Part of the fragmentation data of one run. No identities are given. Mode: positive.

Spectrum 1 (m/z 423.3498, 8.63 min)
Mass       Intensity
=====================
119.0880   100
109.1036   75
233.1829   52
281.2137   51
165.0972   50
421.2430   48
111.1222   46
177.1686   46
403.2468   46
253.1475   45

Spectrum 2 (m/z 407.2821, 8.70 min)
Mass       Intensity
=====================
295.1503   100
183.0268   86
405.2370   33
205.0554   31
321.2142   26
109.1005   26
189.1207   25
242.2910   25
404.3266   25
175.1109   24

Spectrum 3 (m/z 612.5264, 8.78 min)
Mass       Intensity
=====================
612.5215   100
297.2051   25
251.0922   14
144.1040   13
239.2404   12
121.1047   11
356.2872   11
396.2672   10
475.1074   9
159.1021   9

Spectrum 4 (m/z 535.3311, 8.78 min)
Mass       Intensity
=====================
535.3246   100
495.2663   81
213.0793   75
475.3129   60
496.2619   58
177.1290   53
149.0583   52
533.3972   52
204.1367   47
423.2052   46

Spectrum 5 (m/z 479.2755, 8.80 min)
Mass       Intensity
=====================
479.2714   100
137.0930   58
254.2841   56
392.2599   54
219.1714   52
477.3542   51
403.1910   45
420.3304   36
105.1089   35
171.9986   35

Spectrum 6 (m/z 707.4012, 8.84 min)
Mass       Intensity
=====================
704.4443   100
346.1620   99
366.1663   86
328.1593   75
703.4569   72
347.1711   69
705.4133   68
569.4095   63
491.3563   61
108.0865   54

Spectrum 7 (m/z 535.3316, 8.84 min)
Mass       Intensity
=====================
423.2023   100
475.3059   89
211.0590   75
533.3820   58
495.2617   52
533.3600   51
533.3688   50
496.2747   49
474.3078   47
353.3033   37

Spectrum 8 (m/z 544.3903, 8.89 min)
Mass       Intensity
=====================
225.0756   100
207.0648   37
179.0685   32
156.0663   24
431.2483   24
489.3165   23
198.0789   21
185.0815   20
482.3810   19
226.0823   19

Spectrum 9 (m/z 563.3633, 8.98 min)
Mass       Intensity
=====================
563.3569   100
561.4163   33
375.3203   23
197.0815   21
319.2217   21
186.0810   20
179.0737   19
391.2235   19
444.3131   18
331.0898   18

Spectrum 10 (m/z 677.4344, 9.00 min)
Mass       Intensity
=====================
677.4269   100
617.4066   21
505.2867   16
175.1424   12
321.0558   12
675.5148   12
463.3062   12
177.1155   11
675.4702   11
675.3575   11

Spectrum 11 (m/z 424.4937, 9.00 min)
Mass       Intensity
=====================
147.1195   100
109.0319   76
95.0878    70
109.0984   65
146.8838   64
348.2557   64
183.1847   63
311.2182   63
312.1318   63
151.1529   62

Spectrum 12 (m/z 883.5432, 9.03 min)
Mass       Intensity
=====================
883.5350   100
353.1461   18
545.4081   17
443.3870   17
362.9275   17
473.1007   16
219.1750   14
614.4100   14
233.1920   14
503.4474   14

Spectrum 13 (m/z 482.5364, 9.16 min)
Mass       Intensity
=====================
482.5296   100
464.5173   15
230.2451   11
254.2829   11
258.2800   9
367.2024   7
282.3120   7
480.5157   6
479.3188   6
226.2504   6

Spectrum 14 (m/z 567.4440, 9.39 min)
Mass       Intensity
=====================
248.1270   100
266.1384   72
202.1228   26
249.1282   20
460.2658   15
512.3704   12
414.1662   12
416.1645   12
230.1155   11
455.2979   11

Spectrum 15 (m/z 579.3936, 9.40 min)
Mass       Intensity
=====================
577.3698   100
467.2611   31
577.4545   23
254.2856   19
321.1381   18
576.3945   18
465.2384   16
334.1575   13
211.1035   13
282.3095   13

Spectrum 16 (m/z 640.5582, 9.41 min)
Mass       Intensity
=====================
640.5533   100
353.2066   36
477.3179   34
297.2075   19
465.3311   17
363.2694   16
195.1799   13
301.1387   13
577.4530   13
269.1518   12

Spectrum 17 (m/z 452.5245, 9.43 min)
Mass       Intensity
=====================
452.5189   100
228.2665   5
107.0872   4
97.1040    4
214.2516   3
140.0591   3
251.0052   3
184.8967   3
242.2779   3
253.1080   3

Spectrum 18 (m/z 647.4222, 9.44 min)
Mass       Intensity
=====================
647.4148   100
645.4882   43
281.1392   24
235.1306   23
299.1490   23
263.1258   19
587.3825   17
644.5217   16
628.4862   15
644.4266   14

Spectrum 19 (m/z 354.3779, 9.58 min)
Mass       Intensity
=====================
158.1580   100
282.2725   54
85.0283    42
111.0823   41
183.1066   39
297.1570   35
300.3047   34
168.1880   33
120.9588   32
159.1521   32

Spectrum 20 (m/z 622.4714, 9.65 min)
Mass       Intensity
=====================
622.4633   100
620.4438   17
620.3878   11
147.1277   9
131.0918   8
115.0781   8
101.0594   7
619.4902   7
97.0699    7
272.0970   7

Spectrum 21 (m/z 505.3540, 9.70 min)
Mass       Intensity
=====================
503.3230   100
393.2231   99
503.2793   83
395.2338   78
169.0517   73
503.3683   70
394.2255   65
417.2790   55
503.4301   55
457.2861   52

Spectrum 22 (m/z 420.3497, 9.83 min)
Mass       Intensity
=====================
122.0576   100
123.0604   71
280.3043   55
277.1432   50
127.0398   39
158.9639   39
363.2484   38
149.1309   37
359.2504   37
364.2771   35

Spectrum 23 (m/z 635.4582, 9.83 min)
Mass       Intensity
=====================
633.4340   100
226.9509   41
521.3027   17
523.3204   16
362.9336   14
158.9626   13
632.4504   13
524.3253   10
633.5607   10
502.3210   9

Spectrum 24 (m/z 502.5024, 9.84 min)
Mass       Intensity
=====================
445.2661   100
390.2917   90
390.2644   88
443.3532   85
500.5168   76
151.0792   70
502.4990   64
155.1080   62
258.2778   61
219.0993   60

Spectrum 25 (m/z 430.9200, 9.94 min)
Mass       Intensity
=====================
226.9522   100
158.9616   56
429.2986   48
429.3358   41
390.3586   30
429.3834   29
227.9563   24
165.1026   23
369.1757   23
295.1164   22

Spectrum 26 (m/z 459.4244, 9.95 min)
Mass       Intensity
=====================
457.4059   100
261.1811   95
457.3363   92
253.1382   79
457.2700   78
235.1109   77
335.1918   68
250.1357   66
375.2477   66
266.1581   65

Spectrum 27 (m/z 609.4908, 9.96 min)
Mass       Intensity
=====================
276.1235   100
294.1335   43
350.1959   31
277.1241   17
204.1374   12
351.1960   9
607.4171   8
250.1388   6
406.2719   6
228.8241   6

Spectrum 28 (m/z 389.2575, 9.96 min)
Mass       Intensity
=====================
164.8468   100
387.2277   92
123.0480   86
120.9874   85
257.0769   83
161.0562   80
95.0860    76
110.1070   73
233.1132   71
331.1476   71

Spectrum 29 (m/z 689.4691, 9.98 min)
Mass       Intensity
=====================
689.4624   100
687.5302   27
309.1312   25
687.4807   23
686.4395   16
687.5987   13
216.9259   10
686.4854   9
617.4034   9
279.1516   9

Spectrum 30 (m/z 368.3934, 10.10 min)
Mass       Intensity
=====================
116.1087   100
368.3891   59
117.1129   30
121.1056   29
227.8616   29
118.1127   28
151.1479   27
217.1091   26
130.1241   26
311.1940   26

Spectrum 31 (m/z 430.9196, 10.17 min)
Mass       Intensity
=====================
158.9653   100
226.9505   42
165.0952   38
191.1078   33
135.0962   28
429.2906   28
370.9787   25
361.1201   22
277.1402   21
289.1358   21

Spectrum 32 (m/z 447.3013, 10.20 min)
Mass       Intensity
=====================
445.3608   100
445.2675   80
445.3222   76
193.0818   41
427.3616   40
429.2930   36
390.3463   34
149.0212   34
349.2260   34
401.2071   33

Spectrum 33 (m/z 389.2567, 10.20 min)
Mass       Intensity
=====================
389.2515   100
387.2538   10
283.1630   10
237.1056   9
331.4018   9
181.0823   9
220.1111   8
315.1634   8
329.1582   8
149.0150   7

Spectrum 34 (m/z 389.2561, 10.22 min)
Mass       Intensity
=====================
389.2517   100
387.2333   15
111.0509   14
168.1082   12
319.1405   11
277.2761   11
48.9192    11
149.0219   10
267.1038   9
387.2034   9

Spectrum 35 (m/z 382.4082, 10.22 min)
Mass       Intensity
=====================
158.1527   100
382.4031   81
328.3313   39
342.2253   29
242.2847   27
233.0889   25
264.1842   25
364.4067   25
107.0831   24
317.2177   23

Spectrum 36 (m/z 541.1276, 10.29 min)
Mass       Intensity
=====================
541.1216   100
538.5881   36
537.5760   14
254.2820   11
492.5548   11
282.3194   10
177.0920   9
520.5901   9
493.5623   9
283.3107   8

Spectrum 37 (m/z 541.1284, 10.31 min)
Mass       Intensity
=====================
541.1222   100
538.5914   18
539.6013   15
300.0675   13
299.0679   12
149.0435   10
471.4182   10
282.3123   10
283.3104   9
493.5458   9

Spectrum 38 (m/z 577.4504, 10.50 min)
Mass       Intensity
=====================
577.4440   100
575.4974   11
575.4258   11
295.1845   7
516.4193   5
535.2401   5
251.1640   5
574.4182   5
355.8070   5
516.4087   5

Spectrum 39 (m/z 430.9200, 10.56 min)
Mass       Intensity
=====================
158.9655   100
251.1315   67
429.3121   62
164.0710   46
303.1893   45
429.2437   45
277.1669   44
295.1060   44
358.7000   44
384.2404   44

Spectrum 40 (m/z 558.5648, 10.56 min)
Mass       Intensity
=====================
449.2857   100
558.5663   88
555.4735   52
555.3849   43
319.2260   40
556.4309   40
494.3039   40
450.2896   39
556.3286   37
185.0404   34

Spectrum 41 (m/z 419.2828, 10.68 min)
Mass       Intensity
=====================
417.2726   100
417.2413   96
417.3673   78
318.2448   71
194.1101   52
221.0569   46
287.2366   45
349.1813   44
249.1919   42
329.1915   41

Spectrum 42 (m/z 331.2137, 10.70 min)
Mass       Intensity
=====================
331.2095   100
124.0804   26
162.0907   21
219.0963   20
137.0977   20
252.7643   19
201.1608   18
177.1605   17
119.0857   16
273.1484   16

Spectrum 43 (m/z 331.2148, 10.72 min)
Mass       Intensity
=====================
329.1916   100
163.1517   71
162.0908   67
159.1195   60
236.1831   54
191.1406   53
120.9960   51
147.1156   51
175.1530   51
239.8617   49

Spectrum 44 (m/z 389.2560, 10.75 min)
Mass       Intensity
=====================
387.2491   100
135.0452   58
332.2647   54
349.2856   53
191.0692   52
251.1565   50
165.0845   49
178.9906   48
107.0872   47
149.0309   47

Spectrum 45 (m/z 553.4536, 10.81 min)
Mass       Intensity
=====================
181.0494   100
551.3505   54
182.0507   22
550.6277   20
109.0640   18
254.2864   16
137.0601   16
199.0598   13
551.6276   11
226.2554   10

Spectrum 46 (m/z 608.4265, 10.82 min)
Mass       Intensity
=====================
608.4190   100
606.3953   20
284.2944   16
110.9398   11
131.8357   11
317.7480   10
335.2061   10
604.8862   10
347.2650   10
163.1568   9

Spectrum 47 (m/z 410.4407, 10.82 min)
Mass       Intensity
=====================
410.4382   100
158.1541   43
408.4142   22
159.1622   20
155.1403   16
140.1392   14
295.1534   14
196.2094   13
172.1761   12
242.2442   12

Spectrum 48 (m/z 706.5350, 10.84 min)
Mass       Intensity
=====================
362.2030   100
703.6452   94
595.4117   93
123.0846   80
296.1626   76
153.0499   70
282.0952   70
513.4682   69
594.3912   69
133.1000   67

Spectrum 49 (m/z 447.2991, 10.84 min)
Mass       Intensity
=====================
447.2931   100
445.2756   40
445.3325   30
258.2840   23
342.2791   23
347.3016   20
121.1021   20
259.1356   20
320.1932   19
169.2115   18

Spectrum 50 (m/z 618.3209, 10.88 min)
Mass       Intensity
=====================
521.2241   100
523.2217   44
315.0559   27
522.2256   26
333.0650   24
524.2251   22
577.2864   10
317.0576   10
335.0672   10
615.5233   7

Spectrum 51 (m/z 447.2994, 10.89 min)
Mass       Intensity
=====================
447.2942   100
445.3667   17
445.3320   13
445.2732   11
259.0143   9
399.2326   7
193.0825   7
164.9283   6
387.2990   6
217.1063   6

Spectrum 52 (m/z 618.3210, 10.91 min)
Mass       Intensity
=====================
521.2249   100
523.2266   48
522.2265   22
615.5309   21
333.0680   20
315.0554   18
335.0674   16
524.2263   13
577.2761   8
616.4174   7

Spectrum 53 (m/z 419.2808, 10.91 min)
Mass       Intensity
=====================
419.2749   100
417.2448   28
333.1643   28
293.1408   26
359.2327   24
78.0460    20
189.1236   17
417.2908   17
108.0553   15
274.6937   15

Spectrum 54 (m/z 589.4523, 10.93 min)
Mass       Intensity
=====================
265.1821   100
587.5010   87
587.4430   52
477.3222   35
529.4316   35
587.3491   33
283.1892   30
192.1843   30
534.2405   29
587.2250   29

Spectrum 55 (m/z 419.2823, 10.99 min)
Mass       Intensity
=====================
417.3001   100
417.3756   99
123.0826   94
417.2608   77
359.1695   70
226.9550   68
359.2613   68
239.0855   65
383.1404   65
187.0708   63

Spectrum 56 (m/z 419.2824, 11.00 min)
Mass       Intensity
=====================
417.2532   100
417.1793   79
359.1710   69
279.1216   68
373.3052   68
417.2167   62
377.0794   56
267.1426   53
305.1459   52
134.0963   51

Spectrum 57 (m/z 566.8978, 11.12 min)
Mass       Intensity
=====================
226.9522   100
158.9655   21
564.3795   18
565.3585   14
284.2924   12
511.5640   10
174.9368   10
563.3712   9
254.2852   9
282.3158   9

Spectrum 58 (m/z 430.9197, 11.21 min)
Mass       Intensity
=====================
158.9632   100
226.9490   48
429.2239   32
429.2971   26
318.1668   25
389.2225   22
277.1533   21
184.8994   21
214.1722   21
110.1028   20

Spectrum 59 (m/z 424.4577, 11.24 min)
Mass       Intensity
=====================
424.4527   100
228.2317   16
123.0450   14
200.2004   11
330.9670   8
130.1613   7
287.0916   7
137.0579   7
181.1164   7
102.1005   7

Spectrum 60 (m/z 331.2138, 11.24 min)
Mass       Intensity
=====================
331.2104   100
219.9368   19
107.0706   15
259.1487   14
179.0704   13
242.1543   13
137.0533   13
121.0880   12
111.1159   12
263.1272   12

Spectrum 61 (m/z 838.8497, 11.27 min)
Mass       Intensity
=====================
430.9112   100
362.9246   62
294.9352   56
226.9518   51
498.9015   36
267.1162   26
199.1530   25
336.6831   21
525.3524   20
500.3656   19

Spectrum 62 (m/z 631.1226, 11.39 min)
Mass       Intensity
=====================
226.9517   100
629.5422   36
158.9644   30
631.1202   26
628.5288   21
121.0596   20
629.4683   19
629.4072   15
629.6005   14
627.5334   13

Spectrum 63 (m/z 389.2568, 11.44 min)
Mass       Intensity
=====================
251.1246   100
387.2379   99
273.1729   72
131.9727   54
333.2166   54
253.1631   51
303.2329   50
386.2768   50
359.2021   47
251.0868   46

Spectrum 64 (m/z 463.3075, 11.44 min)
Mass       Intensity
=====================
347.1830   100
461.2729   91
443.3475   80
461.3358   73
235.1270   68
375.2548   64
226.9488   63
253.1124   60
281.1400   51
402.2758   51

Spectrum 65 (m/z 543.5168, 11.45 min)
Mass       Intensity
=====================
543.5106   100
541.4903   43
485.3918   15
541.5660   14
499.3280   13
287.1388   12
433.3857   12
163.0718   12
197.1165   12
289.1050   12

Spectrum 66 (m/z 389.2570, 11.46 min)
Mass       Intensity
=====================
387.2290   100
387.2825   92
333.2002   63
247.8992   58
175.0740   54
261.1422   52
307.1501   49
333.2775   49
220.1081   48
92.9822    44

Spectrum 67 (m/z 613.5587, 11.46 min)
Mass       Intensity
=====================
613.5530   100
611.5343   96
611.4869   30
356.0747   24
299.0540   24
282.3145   20
553.5070   19
416.0362   18
263.1240   18
477.3526   17

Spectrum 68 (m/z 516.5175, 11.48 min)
Mass       Intensity
=====================
516.5155   100
514.4392   72
139.0739   58
137.0580   57
287.2402   56
471.3752   53
123.1114   52
214.0121   50
235.1335   50
403.3310   50

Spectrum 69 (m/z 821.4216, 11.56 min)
Mass       Intensity
=====================
685.4327   100
686.4390   43
161.1065   17
818.6480   12
158.0977   7
163.1264   7
687.4484   6
165.1405   6
157.0930   5
545.4587   5

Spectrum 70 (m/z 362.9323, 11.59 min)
Mass       Intensity
=====================
361.2714   100
361.2258   89
158.9630   57
226.9497   39
361.1612   27
260.1784   23
159.9693   22
303.2063   22
241.2726   21
235.0895   19

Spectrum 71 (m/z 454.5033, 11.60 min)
Mass       Intensity
=====================
454.4987   100
226.2526   20
436.4817   15
230.2470   15
254.2814   12
258.2798   10
231.2631   8
381.4207   8
125.0980   7
283.3205   7

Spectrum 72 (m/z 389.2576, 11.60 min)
Mass       Intensity
=====================
101.0675   100
333.2160   85
316.9114   83
121.0640   77
161.1294   77
251.0966   77
179.1052   74
327.1906   74
162.0934   71
261.0748   69

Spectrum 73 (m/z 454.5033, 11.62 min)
Mass       Intensity
=====================
454.4973   100
226.2536   20
254.2856   18
436.4859   17
258.2807   13
230.2489   10
282.3156   9
255.2921   8
437.4898   7
268.2910   7

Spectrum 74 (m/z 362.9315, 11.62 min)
Mass       Intensity
=====================
361.2689   100
158.9646   66
361.2349   61
226.9519   49
361.1585   16
297.1398   14
165.0866   14
205.1180   14
163.1033   13
277.1806   13

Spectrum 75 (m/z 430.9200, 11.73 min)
Mass       Intensity
=====================
158.9640   100
226.9530   39
429.2985   29
428.2469   25
429.2510   25
277.1718   22
415.2859   22
319.1938   21
373.2411   16
373.2029   16

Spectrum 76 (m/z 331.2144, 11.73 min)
Mass       Intensity
=====================
115.0846   100
125.0980   100
123.0804   94
205.0441   90
316.2174   90
329.2027   90
124.1205   80
146.9684   80
164.0709   75
263.1274   75

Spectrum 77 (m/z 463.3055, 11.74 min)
Mass       Intensity
=====================
463.3028   100
461.2756   27
403.2690   23
461.3509   21
222.0288   17
137.0953   15
307.0822   14
218.0785   14
261.1503   14
331.2585   14

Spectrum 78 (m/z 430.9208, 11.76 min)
Mass       Intensity
=====================
158.9642   100
226.9521   56
331.1884   33
429.3362   33
429.2610   30
361.2449   25
313.1811   25
107.0461   22
385.3414   22
357.2351   21

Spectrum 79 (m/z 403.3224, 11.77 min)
Mass       Intensity
=====================
331.2074   100
403.3217   84
318.1885   72
401.3030   65
259.1747   61
345.2408   59
123.0827   53
132.9832   52
291.1089   52
293.1194   52

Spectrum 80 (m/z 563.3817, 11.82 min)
Mass       Intensity
=====================
226.9534   100
563.3774   90
158.9650   53
282.3138   30
560.5485   19
561.3622   19
561.4255   17
495.2758   16
284.2972   15
521.6006   14

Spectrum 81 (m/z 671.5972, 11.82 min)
Mass       Intensity
=====================
671.5876   100
669.5537   57
668.6152   39
668.6624   36
319.2112   36
226.9516   31
138.0710   29
333.2556   29
401.3305   29
615.5054   27

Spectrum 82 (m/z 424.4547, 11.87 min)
Mass       Intensity
=====================
172.1699   100
424.4507   93
181.0855   39
177.0892   33
154.1602   29
280.2702   24
207.0984   22
380.2244   21
112.9487   21
422.2585   20

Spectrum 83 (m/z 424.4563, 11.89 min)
Mass       Intensity
=====================
424.4514   100
172.1725   32
158.9717   17
334.1835   16
154.1653   15
178.0894   14
173.1712   14
54.0810    14
164.1220   13
378.2907   13

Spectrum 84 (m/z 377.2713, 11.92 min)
Mass       Intensity
=====================
375.2363   100
218.0226   47
265.1685   47
249.1105   46
165.0896   45
92.0060    44
159.9996   43
221.1126   43
317.1631   42
375.3182   42

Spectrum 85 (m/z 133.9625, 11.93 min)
Mass       Intensity
=====================
121.0890   100
106.0649   55
120.0787   39
118.0672   15
104.0687   14
119.0641   14
122.0800   6
120.9501   5

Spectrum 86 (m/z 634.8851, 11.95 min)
Mass       Intensity
=====================
226.9522   100
158.9637   29
633.3514   9
631.4343   8
319.2149   8
391.2315   8
631.4996   8
163.1517   8
310.3167   7
581.4308   7

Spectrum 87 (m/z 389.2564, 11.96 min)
Mass       Intensity
=====================
387.2425   100
331.1901   59
215.1228   55
123.0495   48
328.1524   41
178.9895   39
221.8626   39
149.0240   38
287.1490   35
209.0793   35

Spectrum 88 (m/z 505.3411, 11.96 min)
Mass       Intensity
=====================
505.3340   100
503.3086   19
503.3899   17
503.3748   16
301.1780   14
233.0401   13
502.3888   13
249.1135   12
123.0451   11
291.2266   11

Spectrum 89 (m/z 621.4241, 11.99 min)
Mass       Intensity
=====================
621.4172   100
619.3713   38
520.5781   29
284.2858   24
618.4116   21
521.5763   20
216.9177   20
226.9463   20
403.3145   17
282.3183   17

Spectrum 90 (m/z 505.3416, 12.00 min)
Mass       Intensity
=====================
503.3229   100
503.4093   88
503.2894   48
503.3729   43
484.3879   28
487.5250   28
415.3854   27
441.4234   27
201.1693   27
293.0984   27

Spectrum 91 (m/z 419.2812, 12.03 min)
Mass       Intensity
=====================
419.2780   100
417.2502   34
216.9279   24
280.1669   21
417.3530   20
213.0146   19
277.9493   19
417.2774   18
127.0423   16
172.1684   16

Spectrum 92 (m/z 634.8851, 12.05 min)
Mass       Intensity
=====================
226.9523   100
158.9640   31
362.9311   20
294.9441   13
563.3816   12
631.4269   11
633.3600   11
323.2321   9
137.1328   9
632.4224   9

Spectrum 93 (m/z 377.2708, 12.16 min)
Mass       Intensity
=====================
375.2446   100
371.6685   27
311.1550   25
375.1883   24
238.1156   23
111.0046   23
293.1938   23
124.0781   22
136.0438   22
178.1527   22

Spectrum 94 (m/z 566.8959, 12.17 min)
Mass       Intensity
=====================
226.9512   100
158.9651   30
564.3682   20
282.3163   19
284.2953   17
227.9654   16
283.3235   15
294.9353   13
510.5612   13
563.3741   13

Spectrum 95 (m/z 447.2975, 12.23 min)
Mass       Intensity
=====================
447.2939   100
445.2781   21
445.3583   17
445.3283   16
389.3087   12
399.2487   12
359.2947   9
400.2348   8
245.0900   7
251.1354   7

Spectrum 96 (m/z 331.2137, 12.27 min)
Mass       Intensity
=====================
329.1930   100
109.1026   87
151.0743   85
223.1124   80
275.1488   79
161.1318   75
211.2027   72
177.0917   69
229.1008   69
273.1452   69

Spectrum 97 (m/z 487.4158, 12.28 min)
Mass       Intensity
=====================
487.4111   100
485.3239   84
485.3936   69
485.3595   68
429.3320   54
429.2870   50
292.3119   35
163.0703   34
333.2847   34
438.0053   34

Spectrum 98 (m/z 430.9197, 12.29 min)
Mass       Intensity
=====================
158.9658   100
429.3048   48
429.2670   47
90.9762    46
226.9584   43
295.1193   25
363.2827   25
331.1880   25
377.2301   25
243.1031   24

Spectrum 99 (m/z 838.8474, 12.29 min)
Mass       Intensity
=====================
430.9153   100
362.9256   47
226.9507   46
498.9034   46
522.5961   26
175.1214   24
566.8900   20
363.9301   17
334.2339   16
351.2001   16

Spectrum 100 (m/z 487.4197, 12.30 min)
Mass       Intensity
=====================
431.3530   100
485.2761   91
235.1276   58
471.1675   50
123.0415   47
135.1146   47
244.1127   45
267.1556   45
349.1554   43
189.8358   41

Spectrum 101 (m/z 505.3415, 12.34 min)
Mass       Intensity
=====================
503.3797   100
503.3894   92
503.3168   89
503.2803   64
371.1718   50
193.0881   47
502.4008   40
502.3643   37
444.3427   35
211.0638   32

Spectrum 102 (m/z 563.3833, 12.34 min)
Mass       Intensity
=====================
226.9505   100
563.3759   89
158.9658   45
561.3571   44
282.3136   35
561.3146   30
284.2921   24
193.0853   21
510.5535   20
285.2934   18

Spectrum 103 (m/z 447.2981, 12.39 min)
Mass       Intensity
=====================
447.2944   100
445.3652   21
445.2770   14
178.9879   14
158.9651   9
237.1486   8
237.1027   8
163.0457   6
279.1328   6
235.1728   6

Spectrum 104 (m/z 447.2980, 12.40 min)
Mass       Intensity
=====================
447.2932   100
445.3560   22
445.2946   20
277.1869   11
399.2451   10
293.1843   10
165.0924   9
357.1864   9
237.1511   9
291.1689   8

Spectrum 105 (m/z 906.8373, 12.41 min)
Mass       Intensity
=====================
430.9171   100
522.5932   63
362.9294   49
523.5976   44
566.8951   44
226.9486   42
498.8995   40
380.1722   32
702.8709   27
696.5537   22

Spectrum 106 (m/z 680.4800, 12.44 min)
Mass       Intensity
=====================
607.3901   100
663.4557   75
520.5972   70
678.9375   70
522.6155   67
551.3246   60
678.4531   57
677.4648   53
678.3931   52
107.9768   48

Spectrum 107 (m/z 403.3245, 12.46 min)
Mass       Intensity
=====================
401.3064   100
401.2454   79
158.9641   73
347.2541   72
348.2525   72
291.1564   70
344.6591   70
178.9961   68
243.1436   68
272.1432   68

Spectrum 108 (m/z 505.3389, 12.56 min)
Mass       Intensity
=====================
505.3346   100
503.3112   39
503.3737   28
503.2250   17
263.1557   16
503.3984   15
189.1889   13
502.3954   12
242.2780   11
502.4707   11

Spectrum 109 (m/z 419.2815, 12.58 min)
Mass       Intensity
=====================
417.2983   100
293.1347   60
359.2477   58
291.1253   56
417.2248   47
360.2514   40
127.0330   39
164.0859   37
353.1905   36
253.8349   35

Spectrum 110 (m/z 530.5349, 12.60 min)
Mass       Intensity
=====================
530.5276   100
226.9544   52
528.4563   46
158.9650   29
443.3773   24
403.3211   23
47.0238    21
259.1008   21
354.3741   21
139.0012   21

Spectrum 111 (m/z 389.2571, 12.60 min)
Mass       Intensity
=====================
389.2520   100
387.2348   10
123.0805   8
372.9401   8
148.0805   8
342.7734   8
235.0956   7
251.0903   7
277.1402   7
194.1186   7

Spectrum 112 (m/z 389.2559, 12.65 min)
Mass       Intensity
=====================
389.2509   100
387.2343   20
153.0945   9
176.1133   7
193.0790   7
259.2931   7
331.1786   7
334.1286   7
118.8384   7
231.8598   7

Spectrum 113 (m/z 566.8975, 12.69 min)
Mass       Intensity
=====================
226.9523   100
158.9631   41
564.3730   27
565.3647   26
563.3762   21
227.9545   17
284.2955   14
520.5771   14
228.9563   12
268.2973   11

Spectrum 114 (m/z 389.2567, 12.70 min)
Mass       Intensity
=====================
387.2390   100
329.1662   57
304.1870   47
329.9141   46
219.1052   40
117.0270   38
306.1340   38
333.1547   38
181.0789   37
387.0108   37

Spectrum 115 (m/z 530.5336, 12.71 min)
Mass       Intensity
=====================
530.5283   100
528.4369   22
473.3560   17
443.3586   13
403.2427   12
461.1678   12
528.3566   12
487.3396   12
425.2944   11
195.0596   11

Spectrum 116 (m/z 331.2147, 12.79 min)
Mass       Intensity
=====================
240.2643   100
176.1103   69
191.1046   69
177.0280   61
219.1021   61
163.1032   59
103.9813   56
315.2301   56
329.1794   56
259.0907   48

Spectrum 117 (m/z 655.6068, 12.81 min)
Mass       Intensity
=====================
655.5969   100
158.9649   17
653.5785   16
451.2520   11
653.4610   8
226.9519   8
379.9052   8
303.1202   7
442.3808   7
569.5126   7

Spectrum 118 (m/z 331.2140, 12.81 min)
Mass       Intensity
=====================
331.2114   100
329.1938   31
186.1243   23
240.2714   22
264.3097   22
273.1941   20
215.1253   17
162.9887   17
314.1953   17
128.9514   16

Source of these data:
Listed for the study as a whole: Acropora, Porites
Mass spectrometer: maXis
Sample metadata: material: coral or algae tissue disc; extract: 70% methanol; transect sample: A; method: maXis qTOF positive mode; setting: Starbuck island
Project: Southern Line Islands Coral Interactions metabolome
